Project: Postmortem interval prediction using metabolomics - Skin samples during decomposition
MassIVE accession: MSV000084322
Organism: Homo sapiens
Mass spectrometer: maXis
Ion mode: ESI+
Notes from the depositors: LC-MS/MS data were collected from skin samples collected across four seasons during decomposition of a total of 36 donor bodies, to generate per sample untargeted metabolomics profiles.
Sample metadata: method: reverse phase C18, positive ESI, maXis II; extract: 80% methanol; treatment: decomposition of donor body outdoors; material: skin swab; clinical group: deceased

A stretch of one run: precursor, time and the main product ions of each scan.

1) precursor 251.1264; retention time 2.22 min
251.124=999
191.049=93
223.975=71
215.083=70
155.118=66
159.078=56
209.072=56
197.084=46
233.079=46
97.094=45
137.099=45
228.065=45
247.083=45
248.086=44
235.137=34
217.198=31
225.151=30
201.033=29
205.005=23
108.844=12

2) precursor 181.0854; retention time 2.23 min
181.089=999
163.074=131
135.073=75
145.086=74
140.084=73
164.077=71
163.114=58
95.042=56
153.053=56
159.964=55
163.025=53
102.049=50
137.063=47
177.971=32

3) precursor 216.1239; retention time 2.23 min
197.118=999
198.145=955
216.125=767
199.088=711
198.113=442
179.103=262
117.056=247
199.130=232
181.125=210
93.061=206
199.039=195
95.074=192
195.051=188
166.121=181
180.112=177
112.076=162
165.083=162
197.018=162
168.000=155
199.058=147
155.101=140
108.956=129
186.947=122
208.040=118
143.034=85
156.142=77
109.025=48

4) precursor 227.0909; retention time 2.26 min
227.095=999
167.071=537
178.057=165
195.069=144
209.075=139
168.073=125
163.038=90
166.063=87
181.075=72
125.055=70
177.985=63
209.150=63
149.047=58
209.108=56
164.993=55
211.102=52
165.099=50
108.055=49
109.089=46
191.123=44
143.136=43
208.094=40
149.063=39
179.036=39
182.076=39
135.043=38
167.010=37
139.073=37
180.108=36
151.104=35
164.046=35
125.022=34
179.102=34
123.084=33
207.071=33
210.151=30

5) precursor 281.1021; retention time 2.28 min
281.102=999
279.123=387
264.105=269
262.143=250
127.038=226
245.072=209
168.045=199
237.162=199
185.061=195
108.092=192
116.979=192
178.064=187
268.076=170
221.091=163
258.131=161
108.051=154
167.073=149
279.047=144
259.075=139
97.022=132
234.145=132
183.122=130
219.014=127
93.066=125
237.131=125
261.105=122
125.100=120
258.049=120
261.138=118
133.020=115
279.211=115
215.009=113
160.990=110
239.012=110
216.123=106
221.063=106

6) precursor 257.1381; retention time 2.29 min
183.102=999
137.062=804
133.066=668
165.089=449
175.079=288
163.076=172
238.115=168
239.136=165
181.087=148
95.074=135
160.123=133
97.023=123
154.071=122
133.038=110
211.037=109
123.083=105
184.077=97
179.106=92
135.083=90
139.039=90
239.012=90
143.076=88
212.119=84
223.181=82
134.070=80
223.110=80
167.063=73
137.023=71
138.063=71
221.110=71
166.095=69
181.044=69
211.099=69
167.111=67
112.076=65
169.134=65

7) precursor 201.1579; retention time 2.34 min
201.159=999
183.146=93
114.117=66
184.153=64
97.986=59
137.069=59
184.096=59
165.133=57
103.068=56
174.114=52
182.092=52
185.125=52
183.105=47
141.050=41
165.084=40
139.107=37

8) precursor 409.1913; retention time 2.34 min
409.186=999
391.187=221
407.190=138
251.137=117
120.089=90
241.131=82
264.187=81
184.061=79
277.186=76
376.156=74
192.038=73
340.223=68
243.117=64
228.108=63
267.098=63
190.149=62
110.062=60
211.090=59
185.065=56
179.070=55
186.048=55
185.132=54
321.217=53
205.072=52
333.126=52
353.674=52
225.102=51
347.178=51
286.114=48
91.090=46
374.215=44
230.117=43
206.147=42
318.180=41
154.115=40
228.023=40

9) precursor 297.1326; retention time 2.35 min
279.233=999
295.083=947
153.042=895
278.147=791
263.158=781
183.144=739
175.074=718
183.107=677
268.168=666
279.164=666
213.046=635
281.144=625
147.113=572
295.117=572
177.083=562
205.061=562
244.048=562
139.119=541
295.157=541
151.114=531
239.237=531
95.034=510
168.028=489
222.121=489
231.095=489
268.206=489
267.054=468
123.073=458
181.044=458
167.102=447
278.217=447
181.158=437
219.007=437
251.128=437
252.234=427
277.151=427

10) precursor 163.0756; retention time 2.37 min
163.077=999
105.035=561

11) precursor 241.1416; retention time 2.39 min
241.143=999
225.146=285
207.145=193
225.071=138
125.094=135
167.114=122
205.111=116
161.096=113
151.097=110
101.061=108
169.079=108
223.128=104
205.064=94
205.021=93
223.143=91
99.052=90
195.097=88
176.110=84
233.071=84
97.067=82
183.066=82
95.086=80
111.086=79
109.068=77
222.111=77
211.046=76
219.097=76
164.080=74
146.072=73
95.038=68
189.076=68
166.075=63
207.032=62
170.097=60
225.113=57
127.073=56

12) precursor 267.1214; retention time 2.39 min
267.119=999
261.067=139
261.041=132
220.105=127
262.059=104
223.164=101
138.095=85
249.141=84
207.126=78
223.134=78
126.050=77
249.079=77
168.102=71
179.110=71
123.051=70
265.155=70
142.078=68
193.085=68
125.064=66
164.091=66
231.124=64
209.110=62
232.140=62
183.097=61
99.042=60
181.088=60
235.063=60
207.079=59
181.116=57
225.036=57
95.063=56
251.195=56
265.077=56
151.086=55
161.104=53
174.112=53

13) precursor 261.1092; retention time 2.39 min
261.110=999
243.127=142
184.073=123
161.094=119
201.143=116
85.033=110
241.167=110
204.076=100
154.124=95
225.122=85
117.056=82
245.110=82
163.098=81
181.123=81
216.169=79
123.079=78
154.101=76
145.084=73
183.089=73
244.153=73
161.057=72
175.126=72
218.148=70
224.139=69
245.073=69
221.078=60
227.160=57
100.061=56
198.145=53
95.045=50
240.999=50
242.158=50
139.079=48
259.103=47
165.126=40
211.267=40

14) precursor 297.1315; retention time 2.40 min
297.131=999
278.153=305
206.062=247
240.255=240
295.102=225
237.042=213
235.098=207
243.214=207
97.032=204
211.093=204
165.102=182
161.096=179
174.084=179
203.071=176
190.104=170
279.223=170
295.191=170
223.106=166
103.079=160
243.062=160
267.052=160
235.126=154
129.041=151
280.164=145
251.217=139
199.055=133
121.035=130
262.150=130
295.078=126
251.082=123
183.050=117
245.082=117
215.104=114
275.250=114
263.108=111
281.059=111

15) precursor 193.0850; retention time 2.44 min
193.081=999
129.094=199
149.059=163
177.080=138
107.072=111
107.046=108
138.093=99
121.065=90
174.079=90
180.084=77

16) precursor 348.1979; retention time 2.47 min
304.150=999
261.093=764
348.196=725
261.110=637
301.130=504
185.073=490
182.124=348
295.046=348
186.116=343
299.124=333
189.101=328
181.080=323
237.134=323
237.097=314
148.057=304
167.065=304
168.060=294
329.137=284
284.117=279
116.080=274
144.051=274
193.040=274
304.098=274
195.094=269
296.186=269
213.094=264
346.179=264
120.078=259
227.132=259
239.077=259
305.148=259
141.087=255
235.111=245
167.046=240
312.121=240
212.112=235

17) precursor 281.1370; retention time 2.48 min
281.136=999
265.144=126
251.134=77
263.131=71
83.930=30
279.082=30
171.117=29
275.083=29
264.229=27
223.103=27
207.065=26
183.098=26
123.078=24
112.090=24
139.151=24
211.109=23
227.162=23
229.153=23
164.080=23
245.233=23
249.050=22
265.091=22
265.220=21
111.109=21
260.001=19
261.105=19
279.178=19
279.211=19
165.051=18
279.127=17
221.226=17
199.172=16
263.248=16
242.978=15
99.071=15
246.168=15

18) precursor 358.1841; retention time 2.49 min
172.060=999
358.179=736
163.073=501
105.035=242
193.077=134
254.180=108
173.060=102
174.092=88
186.127=85
321.075=83
255.131=80
241.160=79
325.156=79
314.209=78
356.145=70
165.062=69
199.133=65
340.154=65
285.024=64
312.199=64
297.062=62
337.194=61
251.088=59
300.096=59
165.047=57
225.080=57
270.164=57
342.083=57
356.287=57
243.080=56
195.068=55
201.086=55
256.125=55
265.794=53
356.173=53
102.032=52

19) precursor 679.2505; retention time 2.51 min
365.138=999
337.106=411
366.138=236
338.101=120
367.147=52
472.191=30
337.027=26
339.112=26
257.125=25
362.149=22
233.078=20
467.193=20
205.033=20
257.057=18
469.034=18
187.062=17
367.216=17
255.105=17
200.099=16
460.179=16
336.998=16
434.247=15
232.058=15
269.075=15
366.018=14
373.019=14
309.181=14
300.092=13
363.105=13
365.043=13
411.184=13
427.168=13
660.166=13
143.070=13
394.148=13
423.165=13

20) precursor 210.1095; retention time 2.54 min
210.109=999
149.061=558
105.025=280
125.058=111
151.122=109
167.108=106
194.095=106
165.131=102
149.096=92
168.150=90
194.161=87
191.102=85
145.104=78
149.006=72
191.125=66
183.096=61
175.075=53
179.033=46
165.074=44
150.065=39

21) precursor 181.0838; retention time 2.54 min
181.082=999
163.112=91
125.069=50
95.078=47
93.061=40
123.075=40
136.085=39
165.128=39
119.088=36
165.099=35
107.088=34
146.081=32
145.097=30
95.050=28
120.131=10

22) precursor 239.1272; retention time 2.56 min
163.074=999
220.104=400
223.142=361
203.114=341
221.106=325
199.138=313
181.115=301
223.100=297
96.074=282
205.074=282
179.073=278
95.072=254
141.084=254
124.119=250
105.058=246
97.063=238
220.136=218
99.031=202
115.064=202
197.086=202
177.094=198
236.069=198
123.085=194
181.094=190
232.075=190
177.049=186
125.060=182
195.090=178
173.074=171
105.032=166
215.984=166
213.060=151
215.053=139
164.056=135
213.085=135
83.897=131

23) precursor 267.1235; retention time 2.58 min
267.121=999
231.117=163
233.070=138
249.093=106
181.092=100
194.038=100
251.140=97
115.073=93
153.021=93
117.096=92
137.092=89
184.058=84
109.066=83
247.086=81
265.086=78
133.102=75
122.068=74
177.049=74
265.130=74
215.037=71
117.066=67
247.255=67
248.079=65
99.032=62
113.066=62
249.143=62
165.039=60
203.114=58
235.178=58
167.107=57
239.126=56
153.097=53
179.099=53
149.095=52
173.136=52
213.098=52

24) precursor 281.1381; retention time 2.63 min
281.138=999
231.051=293
175.102=195
213.046=183
249.064=180
120.085=128
265.161=114
95.084=97
263.124=91
257.085=78
265.111=78
83.070=69
111.080=69
272.080=66
173.060=61
279.151=61
121.085=60
203.942=59
126.053=57
157.086=56
176.099=54
235.047=54
223.129=53
227.125=53
111.065=52
139.056=52
265.213=52
107.081=51
247.232=50
177.128=49
125.067=48
246.118=48
133.113=48
191.056=48
279.178=45
99.032=44

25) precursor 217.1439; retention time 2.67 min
217.148=999
181.087=138
189.104=130
137.101=115
105.033=109
145.050=98
183.095=92
109.104=89
199.100=86
97.104=85
173.055=81
101.094=79
169.084=78
105.075=74
195.995=70
95.084=69
198.156=68
215.060=66
197.051=65
197.014=64
107.079=59
180.101=49
198.115=44
197.208=26
160.987=23

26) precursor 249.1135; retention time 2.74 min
203.104=999
83.070=970
173.067=970
153.090=942
178.101=942
191.070=928
231.118=913
232.121=913
191.103=870
231.137=870
215.092=856
107.088=842
133.093=827
188.989=813
167.111=799
216.992=799
213.102=756
233.077=756
219.054=742
169.089=727
125.099=713
221.072=699
170.107=685
214.097=642
215.028=614
189.093=599
207.095=585
192.078=570
205.147=542
230.140=514
209.117=456
197.048=357

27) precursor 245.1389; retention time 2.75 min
209.114=999
182.122=317
227.136=250
205.074=202
211.135=199
99.045=196
127.068=193
163.116=193
141.082=190
157.069=184
233.062=184
226.112=181
113.057=179
167.110=167
202.104=167
139.110=161
227.100=158
93.069=155
109.093=155
119.078=153
165.053=153
193.008=153
191.110=150
221.096=144
169.995=141
111.042=138
216.136=130
214.081=124
147.084=121
172.139=98
199.101=98
212.064=98
121.105=95
173.095=81
209.156=69
219.127=66

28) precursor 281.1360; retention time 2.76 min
281.136=999
165.090=96
139.039=42
265.136=31
247.245=24
263.125=22
155.064=21
195.181=21
209.102=21
245.143=20
127.092=20
188.103=20
251.119=20
197.038=19
256.091=19
123.042=17
235.063=17
157.093=16
177.095=16
193.091=16
247.182=16
154.167=16
279.143=16
99.033=16
253.098=16
159.078=15
183.103=15
170.132=15
179.072=15
219.093=15
223.031=15
266.110=15
121.065=14
217.127=14
187.025=14
223.179=14

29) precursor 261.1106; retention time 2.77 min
261.110=999
245.143=356
243.117=140
182.091=124
227.130=120
105.023=106
227.163=93
93.073=92
149.060=91
209.125=90
225.103=79
163.116=78
224.099=77
209.151=73
103.053=71
207.112=70
245.170=69
224.124=67
183.112=66
215.054=65
181.127=63
127.043=62
91.053=61
128.055=61
151.074=61
173.101=59
215.129=59
130.122=57
163.069=57
173.058=57
100.028=55
217.039=55
242.151=54
244.125=54
132.108=53
207.024=52

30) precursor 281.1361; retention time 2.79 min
281.138=999
265.150=74
265.125=64
247.127=62
279.093=54
263.163=46
245.102=39
245.155=39
123.079=39
132.095=39
239.129=37
183.133=37
193.159=35
209.114=35
97.101=33
189.097=33
203.111=32
109.099=32
168.067=32
245.124=31
165.090=31
167.102=30
235.116=30
247.243=30
279.129=29
165.064=29
131.053=28
223.197=28
149.140=27
255.083=27
149.074=27
174.033=27
234.068=27
174.089=26
205.057=25
239.996=24

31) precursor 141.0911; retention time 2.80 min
95.083=999
141.094=516
123.078=167
134.013=110
107.078=105
113.095=100
95.051=81
113.956=53

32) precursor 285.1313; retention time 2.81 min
285.130=999
283.150=323
141.099=91
265.141=86
283.112=73
266.152=70
269.146=67
226.110=65
267.052=65
163.078=61
125.073=56
232.093=56
191.138=55
102.067=53
111.119=52
267.163=52
156.181=51
114.972=50
125.042=50
250.145=45
224.160=44
248.248=44
123.082=43
179.002=43
266.178=43
167.136=42
267.136=41
111.085=40
222.186=40
259.083=40
101.052=39
179.111=39
191.158=39
185.045=38
208.104=38
123.128=37

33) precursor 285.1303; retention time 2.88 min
285.130=999
283.159=101
125.097=44
191.159=38
267.153=36
265.129=32
251.127=31
249.140=30
265.238=30
162.052=29
283.213=28
268.121=28
93.062=24
157.102=24
221.068=24
197.111=23
265.153=23
121.096=23
266.279=23
167.109=22
221.161=22
247.055=22
179.001=22
193.119=22
201.050=22
126.048=21
247.238=21
211.076=20
269.142=20
123.044=19
237.114=19
211.100=19
253.100=19
192.132=18
199.063=18
259.093=18

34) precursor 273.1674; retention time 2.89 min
273.167=999
255.116=146
163.086=139
170.128=90
91.055=87
151.060=81
221.116=78
193.164=77
190.065=76
180.106=75
110.065=71
227.135=68
202.097=67
257.025=66
97.065=65
254.148=65
95.050=62
237.089=61
239.108=61
239.146=61
245.052=61
93.070=60
133.093=60
254.177=60
122.105=58
197.022=54
246.182=54
210.152=50
198.096=49
189.110=47
173.118=46
261.104=45
237.107=44
153.093=42
228.200=42
241.029=42

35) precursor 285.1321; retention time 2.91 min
285.130=999
283.118=334
99.044=221
252.173=220
283.153=216
267.161=204
149.108=188
198.092=142
183.101=122
249.079=110
149.060=108
224.177=108
113.062=103
207.098=103
104.999=102
273.232=102
269.131=99
177.160=95
167.132=92
256.151=91
123.040=89
127.069=89
213.095=89
95.072=87
129.087=87
283.190=87
199.069=86
97.066=84
229.065=84
221.065=83
221.091=83
226.117=83
250.149=83
194.121=81
212.078=80
231.146=78

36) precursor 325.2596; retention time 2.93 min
163.133=999
323.149=649
107.071=626
323.209=502
169.054=336
157.109=301
307.147=301
167.077=253
181.088=232
263.211=218
201.179=215
306.048=215
135.076=210
261.118=210
195.029=207
212.145=207
211.090=201
309.049=201
242.195=198
164.061=192
288.133=187
123.081=184
191.103=178
116.109=175
185.119=175
227.171=169
291.159=169
285.102=166
165.092=164
267.153=164
164.109=155
195.133=155
317.101=152
197.087=149
181.051=144
99.046=141

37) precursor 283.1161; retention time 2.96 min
283.116=999
265.139=131
264.168=103
114.067=86
265.257=85
252.170=82
247.137=80
223.131=73
281.170=71
281.148=68
115.074=61
245.147=58
109.063=56
183.110=56
227.147=56
247.106=54
140.053=53
266.146=52
195.092=50
189.095=50
189.163=49
94.043=47
281.121=47
219.119=45
240.105=45
267.156=45
228.114=44
171.147=44
178.129=44
183.981=43
257.185=43
263.071=42
281.209=42
99.037=41
229.123=41
235.113=41

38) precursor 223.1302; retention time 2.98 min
223.131=999
207.128=76
179.108=71
118.077=52
196.134=47
127.073=40
149.085=37
98.060=35
183.094=35
207.075=33
193.073=32
167.038=31
119.067=30
163.113=28
137.096=27
132.075=27
189.082=26
206.125=26
187.119=24
205.101=22
121.990=11
207.041=11

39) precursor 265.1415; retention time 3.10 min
265.139=999
209.116=63
207.133=56
109.097=38
188.095=38
249.124=37
231.102=36
205.086=35
211.155=30
111.036=29
135.080=29
173.055=29
190.062=27
222.060=27
175.070=27
203.099=26
197.010=26
229.145=26
263.166=25
76.043=24
137.049=24
109.055=23
247.081=22
187.110=22
213.095=21
249.151=20
235.072=20
263.091=20
149.081=20
201.094=20
221.074=20
263.128=19
189.131=18
202.061=18
191.113=18
220.166=18

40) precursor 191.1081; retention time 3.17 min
191.110=999
173.096=402
97.067=154
164.117=125
145.112=99
126.100=93
156.104=83
121.081=75
175.135=72
175.111=65
145.085=59
98.104=58
131.036=54
163.063=54
161.091=53
147.053=49
163.114=49
107.056=48
95.043=35
157.095=31
107.018=17
